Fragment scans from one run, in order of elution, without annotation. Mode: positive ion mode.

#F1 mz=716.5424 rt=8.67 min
Dominant:
184.071; 575.500; 576.503
Intermediate:
95.084; 133.083; 239.240; 264.247; 306.276; 337.280; 577.506

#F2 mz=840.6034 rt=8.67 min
Dominant:
184.071; 780.555
Intermediate:
653.605; 721.482; 725.562; 778.605; 781.538; 837.678; 838.506; 838.644

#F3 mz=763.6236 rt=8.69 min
Dominant:
184.072; 760.579
Intermediate:
185.076; 759.576; 760.642; 761.577
Minor:
186.077; 625.520; 626.521

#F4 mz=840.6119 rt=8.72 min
Dominant:
184.073
Intermediate:
86.098; 654.615; 777.607; 778.606; 780.549; 781.518; 782.539; 836.670; 837.670

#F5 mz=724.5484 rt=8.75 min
Dominant:
184.072
Intermediate:
361.274; 362.275; 364.262; 542.494; 666.481; 667.490
Minor:
266.287; 279.267; 543.500

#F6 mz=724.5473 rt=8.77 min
Dominant:
184.072; 361.272
Intermediate:
279.269; 362.279; 364.260; 542.492; 666.484
Minor:
203.182; 583.508; 667.486

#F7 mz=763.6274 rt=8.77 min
Dominant:
184.072
Intermediate:
185.076; 625.520; 759.574; 760.582; 761.580
Minor:
186.077; 626.525; 761.649

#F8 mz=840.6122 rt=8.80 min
Dominant:
184.072
Intermediate:
146.979; 777.602; 778.599; 779.607; 780.550; 781.524; 836.673; 837.672; 838.635

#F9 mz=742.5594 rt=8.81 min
Dominant:
184.072; 601.517; 602.526; 603.532
Intermediate:
120.964; 133.084; 279.268; 598.525; 604.538; 703.475

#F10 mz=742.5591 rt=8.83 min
Dominant:
184.073; 601.518; 603.534
Intermediate:
89.059; 120.965; 164.008; 602.524; 604.529; 703.472; 704.467

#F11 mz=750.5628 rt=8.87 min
Dominant:
184.072; 361.272
Intermediate:
362.278; 390.276; 392.290; 568.512; 570.521; 609.522; 610.527; 692.500

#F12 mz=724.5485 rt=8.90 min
Dominant:
184.073; 361.274; 362.277; 364.258
Intermediate:
203.180; 266.284; 279.271; 542.486; 583.512; 666.479

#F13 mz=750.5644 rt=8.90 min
Dominant:
184.072; 361.276; 609.525
Intermediate:
203.180; 362.277; 390.273; 392.284; 610.521; 611.531; 692.500

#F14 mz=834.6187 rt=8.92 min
Dominant:
184.073
Intermediate:
185.075; 236.236; 492.474; 650.580; 652.597; 653.607; 774.579; 775.582; 776.595

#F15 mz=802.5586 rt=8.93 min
Dominant:
184.072
Intermediate:
146.981; 185.076; 621.484; 623.498; 747.493
Minor:
619.470; 743.464; 745.478; 748.498

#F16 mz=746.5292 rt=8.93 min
Dominant:
184.072; 361.273
Intermediate:
164.008; 203.177; 385.272; 390.276; 603.529; 604.536; 609.524; 703.471

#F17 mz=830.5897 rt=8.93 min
Dominant:
184.073
Intermediate:
146.979; 645.480; 647.511; 650.578; 770.483; 774.575; 828.558
Minor:
492.476; 769.483

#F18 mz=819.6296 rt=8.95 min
Dominant:
184.072
Intermediate:
185.075; 806.566; 815.695; 816.705; 817.705
Minor:
759.505; 815.571; 816.562; 817.551

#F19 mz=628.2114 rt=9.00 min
Dominant:
223.062; 267.001; 281.050; 285.006; 299.064; 355.071; 356.068
Intermediate:
341.018; 357.068; 372.098

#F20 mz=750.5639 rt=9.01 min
Dominant:
184.073; 361.273; 362.275
Intermediate:
121.100; 203.179; 387.290; 390.275; 392.292; 609.528; 610.531

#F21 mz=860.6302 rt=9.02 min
Dominant:
184.073; 262.251; 518.492; 519.499; 747.491; 806.575; 842.601
Intermediate:
500.483; 802.533; 804.556

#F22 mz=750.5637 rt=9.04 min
Dominant:
184.072; 361.273; 362.276
Intermediate:
95.085; 119.084; 203.179; 364.262; 387.288; 390.276; 609.523

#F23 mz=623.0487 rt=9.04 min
Dominant:
477.988; 540.005; 558.017
Intermediate:
289.941; 393.974; 413.974; 415.972; 455.988; 475.995; 541.008

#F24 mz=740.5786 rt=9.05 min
Dominant:
184.072; 601.519
Intermediate:
185.078; 597.519; 602.531; 603.531
Minor:
86.096; 89.061; 133.086; 556.466

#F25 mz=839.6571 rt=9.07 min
Dominant:
184.072
Intermediate:
185.076; 652.606; 776.589; 777.602; 778.533; 778.602; 779.609; 835.663; 836.674

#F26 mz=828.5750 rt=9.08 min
Dominant:
184.072; 645.485; 769.477
Intermediate:
86.095; 146.980; 646.488; 647.493; 770.485; 771.488
Minor:
185.077

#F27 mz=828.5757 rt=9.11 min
Dominant:
146.981; 184.072; 645.486; 646.492; 769.480; 770.482
Intermediate:
623.505; 624.510; 647.490; 771.483

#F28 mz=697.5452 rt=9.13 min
Dominant:
514.455; 515.462; 638.454; 639.455
Intermediate:
83.050; 86.095; 146.980; 151.084; 184.078; 339.297

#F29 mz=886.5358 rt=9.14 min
Dominant:
769.475; 828.551; 829.556
Intermediate:
184.074; 283.019; 645.475; 646.493; 770.485; 830.565; 886.545

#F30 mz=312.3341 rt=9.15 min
Dominant:
88.077; 102.091
Intermediate:
93.069; 116.103; 130.123; 172.166

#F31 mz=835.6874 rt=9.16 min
Dominant:
184.072
Intermediate:
649.513; 651.586; 652.600; 774.582; 776.589; 778.601; 832.582; 833.585; 833.651

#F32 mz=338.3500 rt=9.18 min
Dominant:
69.069; 83.085; 93.069; 95.084; 97.064; 97.100; 100.074; 107.085; 121.100; 135.117

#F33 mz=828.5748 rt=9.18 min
Dominant:
184.073; 645.485; 646.490; 769.479; 770.485
Intermediate:
86.096; 146.981; 623.504; 647.495; 771.488

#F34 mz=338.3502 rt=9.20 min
Dominant:
69.070; 81.069; 83.085; 93.069; 95.085; 97.064; 97.100; 107.084; 121.100; 135.116

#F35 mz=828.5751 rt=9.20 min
Dominant:
146.981; 184.073; 645.486; 646.491; 769.478; 770.483
Intermediate:
86.096; 623.504; 647.492; 771.487

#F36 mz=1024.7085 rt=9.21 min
Dominant:
520.510; 521.513; 828.552
Intermediate:
502.498; 538.515; 829.552; 830.556; 844.618; 886.506; 1006.666

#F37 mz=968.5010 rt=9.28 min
Dominant:
828.550; 829.555
Intermediate:
184.068; 769.471; 770.490; 806.565; 806.606; 830.575; 831.556; 832.584

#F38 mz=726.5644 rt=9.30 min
Dominant:
184.072
Intermediate:
339.286; 361.278; 540.479; 541.473; 542.494; 585.524; 586.530; 664.467; 666.484

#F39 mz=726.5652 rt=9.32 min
Dominant:
184.072; 540.475; 585.524
Intermediate:
361.269; 541.484; 586.527; 664.466; 665.468; 723.540; 724.539

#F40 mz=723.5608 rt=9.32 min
Dominant:
184.071; 540.476; 585.523; 664.466
Intermediate:
86.095; 361.270; 541.478; 586.525; 665.473; 720.587

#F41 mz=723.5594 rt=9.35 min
Dominant:
184.073; 540.474; 585.523; 664.469; 665.473
Intermediate:
146.981; 185.076; 541.479; 542.494; 679.469

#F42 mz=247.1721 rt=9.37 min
Dominant:
124.085
Intermediate:
83.061; 107.059; 148.086; 149.089

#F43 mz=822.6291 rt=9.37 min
Dominant:
184.073
Intermediate:
185.075; 305.980; 645.483; 769.478
Minor:
86.096; 146.983; 623.510; 760.527; 820.580

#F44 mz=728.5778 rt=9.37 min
Dominant:
184.072; 585.522
Intermediate:
337.274; 339.291; 541.472; 586.523; 725.547
Minor:
542.482; 587.532; 666.479

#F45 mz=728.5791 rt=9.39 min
Dominant:
184.072
Intermediate:
337.274; 339.288; 585.526; 586.524; 725.545
Minor:
185.076; 392.290; 542.473; 666.482

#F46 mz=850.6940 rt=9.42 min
Dominant:
184.073
Intermediate:
86.097; 133.086; 185.076; 671.498; 672.493; 673.519; 790.572; 795.492; 797.512

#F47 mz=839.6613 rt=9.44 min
Dominant:
184.072
Intermediate:
185.075; 835.605; 836.607
Minor:
186.077; 776.592; 777.597; 836.663; 837.620; 837.684

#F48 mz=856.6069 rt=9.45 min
Dominant:
146.979; 184.072; 264.269; 520.507; 673.516; 674.522; 795.503; 797.511; 798.514; 854.571

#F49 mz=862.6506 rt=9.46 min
Dominant:
264.268; 520.508; 521.512
Intermediate:
184.072; 252.268; 265.272; 282.278; 502.500; 844.614; 845.616

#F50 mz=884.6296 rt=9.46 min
Dominant:
86.095; 184.074; 266.996; 283.998; 623.506; 769.481; 817.590; 828.564; 829.550; 881.488

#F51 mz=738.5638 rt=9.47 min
Dominant:
184.073
Intermediate:
361.271
Minor:
86.096; 185.076; 362.280

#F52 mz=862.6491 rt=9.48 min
Dominant:
264.269; 520.509; 521.512
Intermediate:
265.272; 282.279; 502.495; 503.504; 522.515; 844.617; 845.618

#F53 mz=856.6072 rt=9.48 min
Dominant:
146.981; 184.072; 264.270; 520.510; 673.517; 674.522; 797.509; 798.513; 854.571
Intermediate:
502.498

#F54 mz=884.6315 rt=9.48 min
Dominant:
184.075; 284.000; 623.503; 769.478; 828.555; 829.554
Intermediate:
283.016; 305.982; 816.577; 882.498

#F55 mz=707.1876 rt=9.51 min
Dominant:
184.073
Intermediate:
185.076; 357.066
Minor:
186.076; 355.073; 356.076; 431.086

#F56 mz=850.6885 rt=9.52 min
Dominant:
184.073
Intermediate:
671.498; 673.518; 790.567; 795.496; 797.512; 848.621; 850.678
Minor:
672.505; 731.500

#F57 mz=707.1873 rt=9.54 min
Dominant:
184.073
Intermediate:
185.074
Minor:
124.999; 186.071; 357.072

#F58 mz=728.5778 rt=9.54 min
Dominant:
184.072; 337.273
Intermediate:
307.299; 338.276; 339.288; 390.278; 392.292; 585.527; 589.523
Minor:
586.528

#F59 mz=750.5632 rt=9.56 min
Dominant:
184.072; 359.257; 392.293
Intermediate:
360.263; 361.273; 387.285; 609.526; 611.535; 612.541; 613.555

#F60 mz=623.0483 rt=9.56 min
Dominant:
477.995; 540.005
Intermediate:
331.952; 393.972; 415.974; 455.983; 475.992; 478.987; 541.011; 558.018

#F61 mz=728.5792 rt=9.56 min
Dominant:
184.072; 337.272
Intermediate:
338.277; 339.286; 390.272; 392.291; 585.519; 587.533; 685.434
Minor:
305.281

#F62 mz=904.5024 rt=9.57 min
Dominant:
184.073; 305.979
Intermediate:
86.095; 283.021; 306.981; 602.245; 835.672; 836.673; 837.657; 901.597

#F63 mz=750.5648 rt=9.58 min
Dominant:
184.072; 359.258; 611.541
Intermediate:
185.074; 307.298; 360.257; 361.271; 387.287; 392.293; 612.543

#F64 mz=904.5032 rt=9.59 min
Dominant:
305.980
Intermediate:
184.072; 283.029; 303.987; 306.983; 602.251; 603.259; 835.653; 836.658; 900.677

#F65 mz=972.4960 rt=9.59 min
Dominant:
804.552; 805.564; 806.558
Intermediate:
184.077; 621.502; 632.646; 745.481; 807.657; 828.556; 833.652

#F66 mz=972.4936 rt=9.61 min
Dominant:
804.553; 805.552; 806.561
Intermediate:
184.074; 621.490; 622.484; 745.477; 746.480; 747.481; 807.577

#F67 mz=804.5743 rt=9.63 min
Dominant:
184.073; 621.485; 745.478
Intermediate:
86.096; 146.981; 599.504; 622.491; 623.493; 746.481; 747.489

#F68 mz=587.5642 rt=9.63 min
Dominant:
223.088; 299.137; 558.013

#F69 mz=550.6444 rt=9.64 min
Dominant:
123.040; 127.112; 235.130; 249.110; 298.344; 489.232; 547.367

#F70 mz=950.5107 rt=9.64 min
Dominant:
184.073; 782.573; 783.581; 804.550
Intermediate:
305.976; 784.582; 805.557; 806.561; 807.570; 905.473

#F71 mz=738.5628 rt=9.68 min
Dominant:
184.073
Intermediate:
185.077; 361.272; 738.552
Minor:
97.065; 124.999; 203.177; 293.281; 362.280; 378.276

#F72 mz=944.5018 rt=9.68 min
Dominant:
804.551; 805.558
Intermediate:
147.105; 184.071; 621.482; 745.493; 746.486; 782.563; 806.557; 904.484

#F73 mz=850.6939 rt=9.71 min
Dominant:
184.072
Intermediate:
185.074; 671.510; 673.515; 797.508; 847.640
Minor:
468.823; 789.569; 790.562; 848.620

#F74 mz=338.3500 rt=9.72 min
Dominant:
69.069; 81.068; 83.085; 93.069; 95.085; 97.063; 97.101; 107.085; 121.100; 135.116

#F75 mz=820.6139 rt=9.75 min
Dominant:
184.073
Intermediate:
185.077; 186.078; 757.510; 758.516; 816.584; 817.592
Minor:
86.095; 804.553; 818.595

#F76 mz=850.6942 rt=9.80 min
Dominant:
184.073
Intermediate:
86.095; 89.058; 133.082; 146.979; 185.077; 673.523; 795.493; 797.519; 848.672

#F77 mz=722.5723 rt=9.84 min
Dominant:
184.073
Intermediate:
185.076; 337.272; 363.297; 540.474; 664.472; 685.442; 686.437; 720.583
Minor:
364.265

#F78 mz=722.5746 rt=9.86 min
Dominant:
184.072
Intermediate:
185.078; 337.276; 363.289; 540.477; 664.466; 685.433; 720.585
Minor:
205.145; 665.471

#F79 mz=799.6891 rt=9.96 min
Dominant:
184.073; 621.485; 745.478
Intermediate:
146.980; 185.074; 599.495; 622.490; 746.485
Minor:
86.096; 796.615

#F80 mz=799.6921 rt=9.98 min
Dominant:
184.072; 621.486; 745.479
Intermediate:
146.980; 185.075; 622.487; 746.481
Minor:
599.502; 795.611; 796.613

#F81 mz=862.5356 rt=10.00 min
Dominant:
804.555; 805.554
Intermediate:
184.070; 621.487; 675.533; 745.482; 746.489; 806.562; 858.599; 859.596

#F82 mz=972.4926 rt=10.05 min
Dominant:
745.479; 804.552; 805.558; 806.560
Intermediate:
184.072; 621.483; 746.480; 808.577; 830.574; 831.572

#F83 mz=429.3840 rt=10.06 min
Dominant:
165.090
Intermediate:
81.068; 91.052; 149.095; 166.092; 177.089; 177.129; 191.103; 205.119; 427.302

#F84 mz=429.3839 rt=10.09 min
Dominant:
165.091
Intermediate:
137.096; 149.096; 163.110; 166.093; 175.113; 177.091; 191.105; 205.120; 233.150

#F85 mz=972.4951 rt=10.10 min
Dominant:
804.549; 805.555
Intermediate:
621.492; 622.492; 745.492; 746.483; 771.495; 806.563; 808.594; 830.569

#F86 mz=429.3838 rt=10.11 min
Dominant:
165.090
Intermediate:
137.096; 149.095; 163.112; 166.094; 175.113; 177.090; 191.106; 205.123; 219.136

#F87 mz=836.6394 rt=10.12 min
Dominant:
184.072
Intermediate:
185.075; 776.588; 834.602
Minor:
86.096; 146.981; 650.520; 652.604; 773.505; 833.592

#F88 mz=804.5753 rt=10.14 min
Dominant:
184.072
Intermediate:
621.487; 745.480
Minor:
146.980; 185.076; 622.488; 746.483

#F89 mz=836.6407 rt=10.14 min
Dominant:
184.072
Intermediate:
185.075; 776.595; 834.599
Minor:
146.980; 652.599; 777.593; 832.577; 833.594; 836.650

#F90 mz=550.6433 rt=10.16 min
Dominant:
81.069; 119.084; 123.037; 135.119; 223.096; 253.106; 407.206

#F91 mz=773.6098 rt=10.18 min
Dominant:
184.072; 385.273
Intermediate:
185.075; 386.274; 392.293
Minor:
307.299; 628.529; 629.539; 635.537; 770.590

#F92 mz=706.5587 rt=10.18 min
Dominant:
184.073
Intermediate:
185.077; 703.408
Minor:
83.087; 111.047; 181.081; 193.085; 207.099; 356.065; 647.355

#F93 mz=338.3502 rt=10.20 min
Dominant:
69.069; 79.054; 81.069; 83.085; 93.069; 95.084; 97.063; 97.101; 121.100; 135.114

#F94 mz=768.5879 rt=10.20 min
Dominant:
184.072
Intermediate:
341.303; 627.535; 628.537; 766.571
Minor:
185.076; 629.539; 768.588

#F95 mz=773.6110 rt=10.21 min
Dominant:
184.072; 385.273
Intermediate:
307.300; 386.278; 392.292; 628.538
Minor:
121.099; 185.077; 629.548; 635.540

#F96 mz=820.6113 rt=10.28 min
Dominant:
184.072
Intermediate:
185.075; 186.080; 757.522; 816.586; 817.599
Minor:
86.094; 758.514; 816.691; 818.554

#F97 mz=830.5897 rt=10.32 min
Dominant:
184.073; 647.502; 648.501; 771.492; 772.501
Intermediate:
86.096; 146.980; 649.517; 773.505; 774.521

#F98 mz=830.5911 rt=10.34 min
Dominant:
146.982; 184.073; 647.498; 648.504; 771.491; 772.499
Intermediate:
86.096; 625.523; 649.519; 773.503

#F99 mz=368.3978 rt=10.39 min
Dominant:
69.067; 88.075; 93.072; 97.099; 102.090; 111.079; 114.089; 116.106; 124.084; 307.148

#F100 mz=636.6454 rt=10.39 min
Dominant:
264.268; 265.274; 282.280
Intermediate:
123.044; 250.257; 252.267; 253.273; 618.615; 619.613; 634.148

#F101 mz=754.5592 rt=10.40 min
Dominant:
184.073
Intermediate:
146.980; 363.283; 549.490; 550.490; 571.470; 611.544; 695.460; 750.584; 751.582

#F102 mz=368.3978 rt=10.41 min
Dominant:
83.087; 88.076; 95.084; 102.090; 107.086; 116.106; 123.041; 237.109; 256.263; 295.149

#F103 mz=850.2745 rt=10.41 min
Dominant:
355.069; 356.069; 371.100; 372.102; 429.090; 445.120
Intermediate:
184.072; 297.081; 299.061; 357.066

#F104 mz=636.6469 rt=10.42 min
Dominant:
264.268
Intermediate:
250.250; 251.254; 252.262; 265.270; 266.278; 282.279; 633.450
Minor:
205.082; 618.613

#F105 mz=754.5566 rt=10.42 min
Dominant:
184.072
Intermediate:
86.096; 146.981; 185.079; 363.295; 571.466; 695.472; 754.549
Minor:
205.081; 696.476

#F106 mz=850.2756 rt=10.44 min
Dominant:
184.072; 355.068; 356.070; 371.100; 372.103; 429.088
Intermediate:
299.056; 357.068; 430.088; 445.123

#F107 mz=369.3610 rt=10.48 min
Dominant:
81.069; 95.085; 105.069; 109.101; 119.084; 133.100; 135.115; 147.116; 161.131; 175.148

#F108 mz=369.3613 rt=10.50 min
Dominant:
81.070; 93.069; 95.085; 105.069; 109.101; 119.084; 133.100; 135.115; 147.116; 161.130

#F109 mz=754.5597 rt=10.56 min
Dominant:
184.072
Intermediate:
146.979; 363.292; 389.297; 549.498; 571.473; 572.471; 695.464
Minor:
87.100; 166.064

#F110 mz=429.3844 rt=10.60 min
Dominant:
164.084; 165.090
Intermediate:
121.063; 137.093; 163.109; 166.096; 177.090; 191.106; 205.126; 427.305

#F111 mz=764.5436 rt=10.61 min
Dominant:
184.072; 623.506
Intermediate:
624.504; 625.517; 627.532; 762.600
Minor:
217.105; 706.475; 761.583; 762.497

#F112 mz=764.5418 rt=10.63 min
Dominant:
184.072
Intermediate:
185.078; 237.108; 351.169; 623.503; 624.507; 625.513; 627.552
Minor:
195.098; 628.534

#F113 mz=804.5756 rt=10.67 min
Dominant:
184.073
Intermediate:
185.074; 621.486; 745.476; 746.489
Minor:
146.980; 622.483; 747.499

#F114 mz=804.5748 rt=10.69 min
Dominant:
184.073
Intermediate:
146.981; 621.487; 745.480
Minor:
86.097; 185.076; 599.509; 622.499; 746.486

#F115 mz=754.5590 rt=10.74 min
Dominant:
184.072
Intermediate:
146.982; 549.488; 571.464; 572.471; 695.458; 711.370
Minor:
325.165; 696.465; 751.418

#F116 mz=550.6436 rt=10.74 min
Dominant:
123.041; 137.061; 205.079; 209.078; 295.151

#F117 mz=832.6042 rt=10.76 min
Dominant:
86.095; 146.981; 184.072; 647.499; 649.511; 771.489; 772.498; 773.508; 830.566
Intermediate:
774.517

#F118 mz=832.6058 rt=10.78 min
Dominant:
184.073; 647.501; 649.515; 771.490; 773.511; 830.571
Intermediate:
146.980; 648.506; 772.495; 774.526

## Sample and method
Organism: Homo sapiens
Instrument: maXis
Preparation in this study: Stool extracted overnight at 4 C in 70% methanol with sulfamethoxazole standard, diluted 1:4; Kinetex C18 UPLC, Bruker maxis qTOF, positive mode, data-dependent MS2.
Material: blood serum
Clinical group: inflammatory bowel disease
Data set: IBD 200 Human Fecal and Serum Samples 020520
